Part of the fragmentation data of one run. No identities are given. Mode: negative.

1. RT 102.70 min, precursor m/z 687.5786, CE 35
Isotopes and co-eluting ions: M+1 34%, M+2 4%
strong (>30%): 641.645
medium (5-30%): 280.332
weak (<5%): 279.184 565.611 602.861 643.552 651.176 669.289 671.360

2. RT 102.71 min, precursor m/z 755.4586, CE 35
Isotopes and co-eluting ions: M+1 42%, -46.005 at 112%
strong (>30%): 701.698 709.205
medium (5-30%): 635.402 650.479 671.243 710.861 711.693 725.479 737.486
weak (<5%): 257.168 279.137 281.308 323.217 339.231 355.201 413.187 425.144 455.291 465.463 481.410 492.727 502.710 549.517 566.025 607.595 610.829 625.502 677.245 678.808 697.207 699.875 719.339 721.664 727.332 736.565 740.995

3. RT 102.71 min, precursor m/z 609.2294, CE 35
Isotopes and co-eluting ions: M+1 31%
strong (>30%): 533.266
medium (5-30%): 577.191 591.629
weak (<5%): 537.542 546.562 547.547 562.740 565.246 576.570 590.665

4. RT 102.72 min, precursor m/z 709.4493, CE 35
strong (>30%): 279.221
medium (5-30%): 211.131 429.314 447.214 690.625 691.607
weak (<5%): 277.308 436.290 437.339 445.519 453.120 515.080 537.304 605.418 621.727 641.541 647.776 648.483 649.581 655.306 664.507 665.444 674.853

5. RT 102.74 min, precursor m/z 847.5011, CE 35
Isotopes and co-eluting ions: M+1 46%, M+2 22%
strong (>30%): 701.446
medium (5-30%): 683.392
weak (<5%): 555.421 829.793

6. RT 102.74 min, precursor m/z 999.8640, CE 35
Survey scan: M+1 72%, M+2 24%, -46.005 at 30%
strong (>30%): 982.595
medium (5-30%): 483.361 633.370 716.667 730.968 765.272 828.927 851.645 854.578 856.996 920.897 957.015 983.680
weak (<5%): 434.343 984.850

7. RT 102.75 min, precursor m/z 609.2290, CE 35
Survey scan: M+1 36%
strong (>30%): 533.284
medium (5-30%): 577.194 591.529
weak (<5%): 537.486 546.676 547.697 549.627 562.621 565.221 576.455 590.585

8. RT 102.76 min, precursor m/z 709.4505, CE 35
strong (>30%): 279.334
medium (5-30%): 211.110 429.334 447.299 690.720
weak (<5%): 235.042 253.125 277.150 436.361 445.389 452.086 453.315 515.088 537.383 551.568 646.972 647.904 649.482 650.404 651.382 653.348 655.459 664.333 665.082 665.753 675.617 691.575

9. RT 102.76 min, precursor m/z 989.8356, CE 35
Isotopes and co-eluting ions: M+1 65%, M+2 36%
strong (>30%): 600.363 661.307 689.813 854.220 859.409 901.778 930.215 945.975 957.421 971.788
medium (5-30%): 502.848 708.151 825.799 843.962 916.115 947.810 953.291 954.298 974.681

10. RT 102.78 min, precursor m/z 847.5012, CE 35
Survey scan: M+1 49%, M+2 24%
strong (>30%): 701.500
medium (5-30%): 683.433
weak (<5%): 555.554 829.148 829.888

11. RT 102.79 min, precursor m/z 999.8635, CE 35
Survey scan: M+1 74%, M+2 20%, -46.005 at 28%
strong (>30%): 982.469
medium (5-30%): 708.499 747.717 750.359 753.470 852.037 901.100 913.751 914.720 935.737 954.896 955.550 956.873 972.822 983.522
weak (<5%): 728.617 748.535 760.703 985.629

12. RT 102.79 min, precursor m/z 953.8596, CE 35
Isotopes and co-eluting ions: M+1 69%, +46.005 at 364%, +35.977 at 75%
strong (>30%): 699.667 937.863

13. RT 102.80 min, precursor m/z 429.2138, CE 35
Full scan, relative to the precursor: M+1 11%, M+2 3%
strong (>30%): 411.369
medium (5-30%): 143.888 158.919 160.889 175.965 176.968 367.363 393.237 396.219 410.693 414.287
weak (<5%): 142.840 144.950 159.948 161.994 212.912 343.096 366.662 369.327 371.153 382.433 385.398 387.211 394.187 398.205 399.315 409.133 412.373 413.272

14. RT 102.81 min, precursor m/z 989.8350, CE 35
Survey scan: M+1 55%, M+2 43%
strong (>30%): 927.792 972.042 986.811
medium (5-30%): 559.295 637.580 672.075 719.370 781.292 788.242 791.824 817.882 860.055 873.872 893.890 914.921

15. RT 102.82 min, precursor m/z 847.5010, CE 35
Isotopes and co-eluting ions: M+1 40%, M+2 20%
strong (>30%): 701.470
medium (5-30%): 683.477
weak (<5%): 555.507 828.848 829.683

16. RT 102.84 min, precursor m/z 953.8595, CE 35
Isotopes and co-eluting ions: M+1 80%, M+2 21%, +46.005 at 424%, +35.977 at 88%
strong (>30%): 699.611 937.779

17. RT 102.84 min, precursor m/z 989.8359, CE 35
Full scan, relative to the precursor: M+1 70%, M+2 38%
strong (>30%): 897.123 931.661 937.652 953.577 970.905 971.706 983.381
medium (5-30%): 415.452 715.556 747.869 899.370 901.676

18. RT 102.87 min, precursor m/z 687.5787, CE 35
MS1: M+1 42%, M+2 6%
strong (>30%): 642.646
medium (5-30%): 641.686
weak (<5%): 282.290 440.925 500.368 604.828 608.790 620.673 643.805 669.173 670.555

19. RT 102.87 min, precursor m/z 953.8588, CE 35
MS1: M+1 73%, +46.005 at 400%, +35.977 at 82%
strong (>30%): 699.667 937.820
weak (<5%): 953.868

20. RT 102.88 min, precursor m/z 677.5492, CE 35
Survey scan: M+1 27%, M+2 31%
strong (>30%): 633.487 659.506
medium (5-30%): 593.015 603.616 613.054 615.699 617.505 619.544 631.201 631.872 632.661 641.500 660.575
weak (<5%): 271.244 300.281 450.332 451.469 481.380 494.707 525.428 529.991 531.494 547.034 561.247 563.656 579.664 591.667 593.743 597.649 609.671 610.672 613.690 614.589 623.343 649.778 657.090

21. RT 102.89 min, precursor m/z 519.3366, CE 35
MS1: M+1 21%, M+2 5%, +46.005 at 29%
strong (>30%): 475.377 501.380 502.395 503.401
medium (5-30%): 265.124 476.371 504.432
weak (<5%): 265.995 459.503 465.341 477.415 491.431 499.426 519.340

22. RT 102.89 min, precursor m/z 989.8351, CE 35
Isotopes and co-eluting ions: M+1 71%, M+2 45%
strong (>30%): 694.463 853.274 925.835 928.517 946.996 954.675 971.985
medium (5-30%): 453.309 599.332 613.975 616.544 818.172 948.567 972.726

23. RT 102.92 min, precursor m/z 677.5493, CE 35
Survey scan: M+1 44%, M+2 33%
strong (>30%): 633.589 659.650
medium (5-30%): 587.696 589.530 593.234 609.464 613.070 615.698 617.408 619.619 631.265 632.054 641.553 658.859
weak (<5%): 355.362 377.395 381.461 415.308 437.371 507.279 509.588 559.301 561.625 565.447 573.454 575.535 579.791 586.711 591.455 603.177 605.638 614.943 634.661 635.717 649.703 660.821

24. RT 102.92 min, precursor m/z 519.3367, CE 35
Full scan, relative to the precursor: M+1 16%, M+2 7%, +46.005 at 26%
strong (>30%): 475.349 501.395 502.383 503.345
medium (5-30%): 265.084 476.426 504.495
weak (<5%): 263.087 266.147 459.347 463.429 465.418 477.422 499.335

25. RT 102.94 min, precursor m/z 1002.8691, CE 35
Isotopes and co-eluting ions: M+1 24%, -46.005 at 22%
strong (>30%): 307.234 874.903 906.902 985.022
medium (5-30%): 635.479 692.195 697.705 783.469 942.902 958.686 964.776 966.609

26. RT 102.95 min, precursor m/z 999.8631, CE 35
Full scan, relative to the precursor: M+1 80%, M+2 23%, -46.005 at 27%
strong (>30%): 983.634
medium (5-30%): 457.090 538.070 621.287 683.306 898.100 914.108 942.702 957.830
weak (<5%): 675.086 802.149 872.066 903.594 955.922 982.022 982.663

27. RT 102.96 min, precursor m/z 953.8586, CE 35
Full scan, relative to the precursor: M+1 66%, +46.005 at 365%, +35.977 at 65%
strong (>30%): 700.584 938.916
medium (5-30%): 699.591 938.159
weak (<5%): 664.675 935.125

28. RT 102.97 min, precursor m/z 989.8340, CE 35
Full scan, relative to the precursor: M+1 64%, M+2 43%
strong (>30%): 902.881 914.362 922.559 928.877 930.713 972.264 975.305
medium (5-30%): 491.173 559.987 673.532 736.412 807.708 832.580 860.346 917.386 954.691 973.450

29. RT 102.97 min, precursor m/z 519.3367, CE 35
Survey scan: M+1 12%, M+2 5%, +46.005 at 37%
strong (>30%): 475.345 501.386 502.420 503.369
medium (5-30%): 265.026 476.398 504.359
weak (<5%): 222.963 266.096 463.379 473.401 477.492 478.461 499.346

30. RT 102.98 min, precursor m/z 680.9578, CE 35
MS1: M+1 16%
strong (>30%): 281.057 662.484 663.645
medium (5-30%): 218.966 268.992 319.132 331.078 369.161 381.008 411.457 418.912 429.159 431.329 474.299 485.316 522.763 531.018 549.738 561.881 564.130 577.567 589.798 592.633 599.489 602.945 605.535 606.650 609.414 620.694 621.566 634.783 636.122 637.599 638.888 645.917 646.790

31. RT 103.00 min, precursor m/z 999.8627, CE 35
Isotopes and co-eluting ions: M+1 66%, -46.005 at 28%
strong (>30%): 981.604 982.711
medium (5-30%): 503.514 585.453 669.512 747.950 768.977 772.354 773.700 887.319 937.890
weak (<5%): 953.411

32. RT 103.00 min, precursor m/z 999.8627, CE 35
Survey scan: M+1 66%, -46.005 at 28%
strong (>30%): 983.506 984.414
medium (5-30%): 323.219 521.385 565.368 655.394 745.480 829.282 893.871 916.949 927.891 933.528 941.816 960.037 973.857 981.836
weak (<5%): 444.313 729.968 885.057 889.599 938.297

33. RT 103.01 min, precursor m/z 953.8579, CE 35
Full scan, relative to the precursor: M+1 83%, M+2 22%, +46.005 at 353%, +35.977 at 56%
strong (>30%): 700.669 938.891
medium (5-30%): 699.765
weak (<5%): 938.209

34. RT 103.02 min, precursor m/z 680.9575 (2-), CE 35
strong (>30%): 281.064 331.124 431.000 662.555 663.568
medium (5-30%): 219.017 268.936 319.216 381.078 446.575 480.502 481.248 509.664 514.228 523.135 531.255 537.653 564.462 576.857 578.562 592.445 594.087 598.516 607.386 608.596 620.781 621.497 622.712 633.711 634.649 635.934 637.133 638.881 644.619 650.622
weak (<5%): 437.798

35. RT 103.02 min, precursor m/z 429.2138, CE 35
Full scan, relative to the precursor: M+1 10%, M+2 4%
strong (>30%): 411.226
medium (5-30%): 142.880 143.963 158.876 160.906 161.900 175.911 176.899 393.394 396.380 414.298
weak (<5%): 144.825 160.048 185.892 312.325 340.105 366.444 367.237 383.421 385.276 392.468 394.147 399.281 409.293

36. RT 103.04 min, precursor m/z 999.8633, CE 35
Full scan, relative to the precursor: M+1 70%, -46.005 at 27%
strong (>30%): 420.901 825.155 897.813 953.589 955.826 981.564
medium (5-30%): 751.526 770.327 798.461 975.376 982.641 983.766

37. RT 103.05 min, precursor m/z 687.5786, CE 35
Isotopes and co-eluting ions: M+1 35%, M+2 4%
strong (>30%): 641.646
medium (5-30%): 279.279 280.269
weak (<5%): 256.234 281.144 643.336 668.272 670.818 671.543

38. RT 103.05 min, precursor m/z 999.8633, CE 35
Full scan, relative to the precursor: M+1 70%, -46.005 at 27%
strong (>30%): 983.697
medium (5-30%): 300.831 359.365 405.447 567.636 610.086 755.177 772.445 828.423 863.932 873.844 897.773 923.606 940.040 943.793 947.903 955.669 957.816 973.748 981.394 984.335 993.524
weak (<5%): 613.634

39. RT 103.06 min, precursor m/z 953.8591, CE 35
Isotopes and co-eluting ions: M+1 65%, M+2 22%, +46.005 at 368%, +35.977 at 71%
strong (>30%): 700.704 938.825
medium (5-30%): 699.662
weak (<5%): 939.549

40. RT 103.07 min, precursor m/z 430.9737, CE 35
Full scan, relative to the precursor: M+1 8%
strong (>30%): 412.303
medium (5-30%): 144.013 159.827 160.990 169.017 176.978 269.185 281.031 394.198 397.309 413.360 415.231 416.264
weak (<5%): 144.865 158.933 162.009 162.849 175.954 177.965 179.063 218.916 230.956 283.130 340.893 365.163 369.254 370.003 370.984 383.957 386.338 387.475 395.371 398.348 410.431

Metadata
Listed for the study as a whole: Petroselinum crispum, blank sample
Mass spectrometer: LTQ-FT (Thermo Fisher Scientific)
This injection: treatment: greenhouse grown, 15N labeled; cultivar: Paramount; organism: Petroselinum crispum; tissue: shoot
Project: LC-MS analysis of parsley
Accession: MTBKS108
